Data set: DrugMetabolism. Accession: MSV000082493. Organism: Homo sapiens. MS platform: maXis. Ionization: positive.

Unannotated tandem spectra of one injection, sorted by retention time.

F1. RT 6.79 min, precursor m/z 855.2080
281.0476 111, 355.0705 175, 356.0686 227, 357.0690 242, 371.0999 152, 372.0962 113, 373.1035 105, 431.0955 200, 445.1198 216, 855.2090 999

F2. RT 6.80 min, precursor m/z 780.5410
86.0967 105, 146.9805 84, 184.0711 591, 575.5098 75, 576.5083 50, 597.4805 175, 598.4989 43, 721.4816 259, 746.8323 47, 780.5521 999

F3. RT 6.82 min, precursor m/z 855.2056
355.0732 181, 356.0744 117, 357.0675 87, 359.0291 78, 371.1014 252, 372.1016 129, 373.1027 79, 446.1281 112, 447.1156 130, 855.2051 999

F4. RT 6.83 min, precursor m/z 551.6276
162.9970 116, 190.8988 116, 198.8604 105, 256.8173 116, 296.2567 138, 437.1968 247, 450.2061 116, 497.3969 112, 549.0460 120, 551.6353 999

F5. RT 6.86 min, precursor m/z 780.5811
146.9807 170, 184.0709 999, 185.0764 79, 575.4956 117, 576.5019 94, 597.4854 290, 598.4872 269, 721.4779 330, 722.4711 145, 723.4881 122

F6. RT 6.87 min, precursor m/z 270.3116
152.1434 81, 186.2124 86, 270.3140 999

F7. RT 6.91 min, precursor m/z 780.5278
146.9821 273, 184.0720 999, 353.0672 86, 575.5072 160, 576.5067 113, 597.4832 373, 598.4841 103, 721.4786 432, 722.4836 317, 723.4835 145

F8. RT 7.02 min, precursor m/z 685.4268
133.0855 55, 175.0293 79, 267.0108 55, 471.2408 69, 539.7745 55, 626.8030 60, 651.2468 59, 653.4192 72, 682.9503 77, 685.4365 999

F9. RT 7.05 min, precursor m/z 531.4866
80.9481 190, 190.9014 90, 193.9976 75, 196.8630 105, 208.8896 92, 240.9690 65, 288.0077 65, 364.0241 67, 493.8997 63, 531.4922 999

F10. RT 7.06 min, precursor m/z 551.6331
156.9787 84, 191.8984 84, 236.9440 98, 245.1072 101, 246.8773 98, 298.2820 90, 298.3461 135, 372.7720 87, 378.7347 93, 551.6336 999

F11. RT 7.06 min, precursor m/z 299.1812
80.9477 122, 123.9341 69, 162.9079 64, 192.8998 64, 203.1406 80, 231.0970 75, 253.1731 72, 254.1914 116, 256.2623 72, 299.1824 999

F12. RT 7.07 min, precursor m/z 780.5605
123.0436 86, 146.9881 133, 184.0729 311, 324.1097 86, 575.4966 103, 597.4928 175, 598.4901 170, 721.4767 229, 742.9784 97, 780.5549 999

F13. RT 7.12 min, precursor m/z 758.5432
104.1085 23, 184.0725 999, 185.0763 51, 216.9222 20, 244.0121 24, 311.9474 20, 334.8167 20, 569.7280 25, 756.5207 22, 757.0375 39

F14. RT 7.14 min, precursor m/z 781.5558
146.9793 178, 184.0719 670, 185.0728 195, 299.1929 125, 358.9493 127, 498.9886 127, 575.5081 340, 597.4899 447, 721.4756 999, 781.5671 588

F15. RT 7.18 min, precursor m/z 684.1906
197.0079 431, 281.0648 442, 330.9522 473, 355.0670 862, 376.9978 536, 429.0877 579, 430.0948 999, 431.0776 631, 490.0674 515, 684.1965 662

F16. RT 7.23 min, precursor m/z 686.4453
216.8355 474, 218.9184 999, 333.9684 577, 388.6819 423, 394.2745 423, 468.7057 436, 602.9717 551, 683.4274 564, 683.6265 461, 684.2017 589

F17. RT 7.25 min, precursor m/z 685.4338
80.9467 55, 90.9768 66, 232.9708 70, 293.1008 55, 329.2458 55, 330.9951 68, 353.8225 63, 429.0939 168, 494.6726 57, 685.4357 999

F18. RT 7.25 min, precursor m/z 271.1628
124.0871 616, 133.9830 999, 134.9964 723, 165.1140 659, 184.8865 468, 191.9925 383, 214.1020 787, 234.8050 616, 244.9129 553, 254.2477 659

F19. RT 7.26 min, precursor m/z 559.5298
82.9435 869, 147.0033 738, 220.8410 999, 223.8771 695, 232.9734 869, 277.1128 977, 379.6907 673, 392.7978 695, 437.2205 673, 493.2847 825

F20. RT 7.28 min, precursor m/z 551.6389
142.9372 654, 204.1061 654, 207.0967 963, 208.8848 690, 314.9768 654, 353.1511 690, 379.8215 690, 384.9453 999, 520.7255 690, 536.8086 672

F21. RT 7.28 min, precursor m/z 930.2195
218.9148 356, 268.9621 325, 280.0603 372, 342.0099 271, 604.0879 286, 637.0516 333, 661.4794 286, 790.8781 349, 869.0447 271, 930.2314 999

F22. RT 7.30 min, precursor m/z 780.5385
80.9480 174, 146.9788 243, 178.9818 170, 184.0725 999, 334.8921 170, 575.4977 435, 597.4963 564, 597.9897 156, 721.4874 852, 722.4959 417

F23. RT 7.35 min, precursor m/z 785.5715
124.9995 56, 184.0728 999, 290.8394 50, 484.9135 52, 598.4861 74, 622.0353 64, 647.5950 61, 781.5530 145, 782.5697 209, 785.5643 75

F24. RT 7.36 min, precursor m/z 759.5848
184.0421 40, 184.0711 999, 185.0746 87, 284.9069 23, 759.5745 177

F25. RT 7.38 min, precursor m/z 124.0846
123.0860 100, 124.0860 999

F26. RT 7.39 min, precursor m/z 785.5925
104.1063 54, 146.9786 148, 184.0729 999, 185.0789 79, 216.9211 125, 722.4897 66, 781.5673 185, 782.5605 55, 783.5678 55, 785.5961 97

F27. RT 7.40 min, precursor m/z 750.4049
297.1790 152, 471.1454 152, 514.1683 134, 693.3640 559, 694.3444 131, 696.3486 121, 709.3798 999, 710.3781 486, 711.3752 455, 712.3756 483

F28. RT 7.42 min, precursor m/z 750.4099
169.0389 104, 249.1717 119, 385.1567 92, 471.1480 116, 693.3495 339, 695.3688 102, 709.3829 999, 710.3895 341, 711.3780 750, 712.3792 375

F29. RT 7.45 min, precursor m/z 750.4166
216.9208 182, 219.0947 143, 387.2052 151, 693.3541 134, 695.3432 120, 709.3769 999, 710.3781 269, 711.3777 500, 712.3757 188, 713.3857 124

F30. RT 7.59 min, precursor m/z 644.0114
468.7503 95, 479.3007 111, 536.9105 105, 538.2435 91, 549.7606 64, 576.7137 71, 591.6586 78, 603.1511 118, 620.1583 88, 644.0121 999
